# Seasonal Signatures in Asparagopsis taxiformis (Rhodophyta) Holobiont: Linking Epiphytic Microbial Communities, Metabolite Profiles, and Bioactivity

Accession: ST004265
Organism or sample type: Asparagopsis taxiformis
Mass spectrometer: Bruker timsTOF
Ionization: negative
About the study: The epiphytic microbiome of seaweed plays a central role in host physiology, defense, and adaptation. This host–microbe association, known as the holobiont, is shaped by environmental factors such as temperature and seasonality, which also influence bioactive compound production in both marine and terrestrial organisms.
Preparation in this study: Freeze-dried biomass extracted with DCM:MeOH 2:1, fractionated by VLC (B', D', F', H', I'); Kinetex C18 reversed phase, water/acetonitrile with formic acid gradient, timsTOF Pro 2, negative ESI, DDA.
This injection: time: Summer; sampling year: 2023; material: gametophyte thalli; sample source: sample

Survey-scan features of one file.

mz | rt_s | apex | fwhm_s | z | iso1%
363.2903 | 515 | 1.8e3 | 6 | - | -
686.4291 | 517 | 3.9e3 | 11 | 1 | 47
509.3315 | 517 | 3.4e3 | 10 | - | -
393.3008 | 517 | 3.2e3 | 6 | - | -
385.3070 | 517 | 2.6e3 | 6 | - | -
631.5125 | 518 | 4.1e3 | 9 | - | -
489.3251 | 518 | 2.1e3 | 6 | - | -
665.3743 | 520 | 4.4e3 | 11 | 1 | 31
871.5417 | 520 | 3.3e3 | 12 | 1 | 47
489.3610 | 520 | 3.0e3 | 12 | - | -
615.3754 | 522 | 2.8e3 | 8 | - | -
526.3470 | 522 | 1.4e3 | 17 | - | -
731.4204 | 522 | 1.3e3 | 8 | - | -
607.4238 | 523 | 3.1e3 | 11 | 1 | 55
521.3523 | 523 | 2.4e3 | 8 | - | -
127.0016 | 523 | 1.4e3 | 14 | - | -
669.4228 | 524 | 4.5e3 | 7 | - | -
365.2185 | 524 | 2.0e3 | 31 | - | -
339.2904 | 524 | 1.2e3 | 10 | - | -
351.2030 | 526 | 4.4e3 | 29 | 1 | 29
465.1062 | 526 | 2.5e3 | 6 | - | -
316.7397 | 526 | 1.4e3 | 30 | - | -
667.4419 | 528 | 3.9e3 | 9 | - | -
576.4309 | 528 | 3.0e3 | 7 | - | -
403.2887 | 529 | 2.5e3 | 35 | - | -
534.3806 | 529 | 2.1e3 | 20 | - | -
455.2703 | 529 | 1.1e3 | 10 | - | -
428.3386 | 531 | 4.4e3 | 9 | - | -
350.3069 | 531 | 4.1e3 | 15 | - | -
467.2322 | 531 | 3.2e3 | 67 | - | -
803.3090 | 531 | 3.1e3 | 7 | - | -
503.3412 | 533 | 4.0e3 | 7 | - | -
771.2816 | 533 | 2.1e3 | 13 | - | -
691.3858 | 535 | 2.3e3 | 9 | - | -
425.1855 | 535 | 1.7e3 | 36 | - | -
273.2438 | 537 | 4.4e3 | 6 | - | -
295.2262 | 537 | 4.3e3 | 9 | - | -
672.2937 | 537 | 4.0e3 | 24 | 1 | 37
574.4150 | 537 | 3.5e3 | 7 | - | -
495.3189 | 537 | 2.5e3 | 17 | - | -
637.3376 | 537 | 2.3e3 | 30 | - | -
236.9164 | 537 | 2.2e3 | 30 | - | -
677.2749 | 537 | 1.4e3 | 20 | - | -
355.2133 | 539 | 2.5e3 | 9 | - | -
221.0674 | 539 | 2.0e3 | 58 | - | -
839.5152 | 539 | 1.8e3 | 28 | - | -
937.4169 | 539 | 1.5e3 | 15 | - | -
681.3218 | 541 | 2.5e3 | 24 | 1 | 56
527.8189 | 541 | 1.4e3 | 13 | - | -
411.1696 | 542 | 2.5e3 | 78 | - | -
623.4158 | 542 | 2.3e3 | 24 | - | -
476.2760 | 544 | 2.2e3 | 38 | - | -
496.2820 | 544 | 2.1e3 | 35 | - | -
489.1896 | 544 | 1.3e3 | 32 | - | -
602.4125 | 546 | 2.4e3 | 13 | - | -
668.3175 | 546 | 1.9e3 | 41 | - | -
811.4676 | 546 | 1.9e3 | 7 | - | -
922.5575 | 548 | 4.5e3 | 7 | - | -
353.3062 | 548 | 4.5e3 | 11 | - | -
281.5191 | 548 | 2.9e3 | 9 | - | -
355.2860 | 548 | 2.6e3 | 11 | - | -
363.2521 | 548 | 2.6e3 | 7 | - | -
647.4200 | 548 | 2.4e3 | 7 | - | -
282.0638 | 548 | 2.4e3 | 7 | - | -
332.2959 | 548 | 1.3e3 | 9 | - | -
689.5209 | 550 | 4.5e3 | 11 | 1 | 56
281.7521 | 550 | 3.8e3 | 7 | - | -
281.6598 | 550 | 3.0e3 | 9 | - | -
282.0425 | 550 | 2.1e3 | 7 | - | -
811.5566 | 550 | 1.9e3 | 35 | - | -
787.4674 | 552 | 3.5e3 | 7 | - | -
869.5110 | 552 | 3.2e3 | 11 | - | -
126.9219 | 552 | 2.8e3 | 102 | - | -
468.2327 | 552 | 1.8e3 | 36 | - | -
305.0040 | 552 | 1.7e3 | 11 | - | -
547.4232 | 552 | 1.6e3 | 21 | - | -
140.9376 | 552 | 1.6e3 | 8 | - | -
556.3017 | 552 | 1.5e3 | 22 | - | -
575.3990 | 554 | 4.2e3 | 11 | - | -
410.2667 | 554 | 2.4e3 | 74 | - | -
823.5209 | 554 | 2.1e3 | 36 | - | -
857.5063 | 554 | 1.7e3 | 22 | - | -
447.2385 | 554 | 1.1e3 | 39 | - | -
571.1283 | 556 | 3.0e3 | 8 | - | -
567.1326 | 556 | 2.8e3 | 8 | - | -
122.9696 | 556 | 2.2e3 | 56 | - | -
855.5466 | 556 | 1.9e3 | 9 | - | -
541.8335 | 556 | 1.4e3 | 11 | - | -
637.5424 | 559 | 4.2e3 | 9 | - | -
843.3915 | 559 | 2.2e3 | 8 | - | -
316.7395 | 559 | 1.3e3 | 26 | - | -
487.1918 | 561 | 1.4e3 | 9 | - | -
665.4367 | 563 | 2.7e3 | 13 | - | -
545.3876 | 563 | 2.3e3 | 11 | - | -
530.4658 | 563 | 1.6e3 | 34 | - | -
439.4158 | 565 | 2.1e3 | 11 | - | -
630.4406 | 567 | 4.0e3 | 19 | 1 | 43
563.1644 | 569 | 4.1e3 | 9 | - | -
282.2804 | 569 | 4.0e3 | 15 | - | -
221.1548 | 569 | 3.0e3 | 51 | - | -
510.2631 | 569 | 2.8e3 | 124 | - | -
589.3576 | 569 | 2.7e3 | 19 | - | -
1001.3692 | 571 | 4.4e3 | 9 | - | -
691.4556 | 571 | 4.3e3 | 9 | 1 | 44
559.4395 | 571 | 3.4e3 | 11 | - | -
1003.3716 | 571 | 2.3e3 | 8 | - | -
555.8506 | 571 | 2.0e3 | 15 | - | -
488.2573 | 571 | 1.9e3 | 8 | - | -
638.2708 | 571 | 1.7e3 | 8 | - | -
652.2860 | 573 | 3.5e3 | 11 | - | -
701.4433 | 573 | 2.5e3 | 15 | 1 | 56
507.3691 | 573 | 2.4e3 | 15 | - | -
612.2718 | 573 | 1.9e3 | 8 | - | -
646.4717 | 574 | 3.9e3 | 9 | - | -
556.4940 | 574 | 3.8e3 | 15 | 1 | 37
470.9687 | 574 | 3.2e3 | 9 | - | -
570.5097 | 574 | 1.8e3 | 11 | - | -
785.3390 | 574 | 1.7e3 | 11 | - | -
365.2183 | 574 | 1.4e3 | 9 | - | -
328.2858 | 576 | 4.0e3 | 11 | - | -
417.3404 | 576 | 3.8e3 | 40 | - | -
881.4937 | 576 | 3.7e3 | 8 | - | -
555.2667 | 576 | 2.7e3 | 127 | 1 | 53
734.3091 | 576 | 2.3e3 | 8 | - | -
323.2590 | 576 | 2.0e3 | 17 | - | -
511.2601 | 576 | 1.7e3 | 51 | - | -
443.1417 | 576 | 1.4e3 | 21 | - | -
585.4559 | 578 | 3.7e3 | 9 | - | -
794.5029 | 578 | 2.5e3 | 8 | - | -
586.4529 | 580 | 4.4e3 | 11 | - | -
634.4720 | 580 | 3.0e3 | 8 | - | -
582.5098 | 580 | 2.9e3 | 26 | 1 | 43
421.2813 | 580 | 1.5e3 | 62 | - | -
596.5252 | 580 | 1.5e3 | 19 | - | -
839.5516 | 582 | 2.6e3 | 21 | 1 | 55
814.5136 | 582 | 1.5e3 | 22 | - | -
885.5560 | 582 | 1.3e3 | 11 | - | -
637.4309 | 584 | 2.9e3 | 8 | - | -
603.4848 | 584 | 1.5e3 | 9 | - | -
899.5730 | 584 | 1.4e3 | 9 | - | -
526.3128 | 584 | 1.3e3 | 17 | - | -
459.3477 | 586 | 4.2e3 | 9 | - | -
658.4726 | 586 | 4.1e3 | 8 | - | -
685.4853 | 586 | 1.4e3 | 15 | - | -
435.2969 | 588 | 1.6e3 | 51 | - | -
549.4192 | 588 | 1.1e3 | 15 | - | -
666.3024 | 589 | 3.4e3 | 21 | - | -
305.0036 | 589 | 3.1e3 | 17 | - | -
479.3409 | 589 | 2.5e3 | 8 | - | -
489.3735 | 589 | 2.1e3 | 21 | - | -
456.2702 | 589 | 1.9e3 | 11 | - | -
837.5703 | 589 | 1.3e3 | 9 | - | -
262.8208 | 589 | 1.2e3 | 15 | - | -
612.2721 | 591 | 4.5e3 | 9 | - | -
536.2948 | 591 | 3.7e3 | 17 | - | -
345.0159 | 591 | 3.2e3 | 13 | - | -
805.5127 | 591 | 2.6e3 | 9 | - | -
628.4972 | 591 | 2.5e3 | 13 | - | -
678.2770 | 591 | 2.1e3 | 19 | - | -
678.4514 | 591 | 1.4e3 | 23 | - | -
672.4881 | 593 | 2.7e3 | 7 | - | -
677.2819 | 593 | 2.1e3 | 15 | - | -
687.4116 | 593 | 2.0e3 | 7 | - | -
468.2501 | 593 | 1.9e3 | 9 | - | -
631.4617 | 593 | 1.8e3 | 13 | - | -
395.2435 | 595 | 3.3e3 | 11 | - | -
503.3738 | 595 | 2.2e3 | 15 | - | -
680.2791 | 595 | 1.4e3 | 19 | - | -
237.0987 | 595 | 1.2e3 | 30 | - | -
668.4949 | 597 | 2.1e3 | 7 | - | -
381.3378 | 597 | 1.9e3 | 7 | - | -
601.4518 | 599 | 2.1e3 | 13 | - | -
507.3697 | 599 | 1.8e3 | 23 | - | -
843.5042 | 599 | 1.2e3 | 21 | - | -
452.2943 | 601 | 4.2e3 | 119 | - | -
294.1789 | 601 | 1.1e3 | 13 | - | -
642.4774 | 602 | 3.5e3 | 17 | 1 | 47
619.4225 | 602 | 2.4e3 | 9 | - | -
534.4897 | 602 | 2.1e3 | 8 | - | -
720.3205 | 604 | 3.1e3 | 26 | - | -
570.4662 | 604 | 2.6e3 | 15 | - | -
445.3680 | 604 | 2.5e3 | 11 | - | -
572.4609 | 604 | 1.6e3 | 21 | - | -
615.4656 | 606 | 4.0e3 | 8 | - | -
745.5020 | 606 | 3.4e3 | 11 | 1 | 43
778.5327 | 606 | 3.0e3 | 15 | - | -
771.4408 | 606 | 3.0e3 | 19 | 1 | 59
239.0604 | 606 | 1.7e3 | 15 | - | -
441.2627 | 608 | 4.5e3 | 43 | - | -
554.5149 | 608 | 2.9e3 | 15 | - | -
626.2711 | 608 | 2.4e3 | 9 | - | -
590.4909 | 608 | 1.7e3 | 9 | - | -
600.5211 | 608 | 1.4e3 | 9 | - | -
585.1986 | 610 | 4.4e3 | 8 | - | -
505.3890 | 610 | 4.4e3 | 13 | - | -
807.5273 | 610 | 3.5e3 | 13 | 1 | 56
124.9244 | 610 | 2.8e3 | 30 | - | -
701.5424 | 610 | 2.8e3 | 19 | - | -
491.3733 | 610 | 2.1e3 | 19 | - | -
503.3732 | 610 | 1.9e3 | 11 | - | -
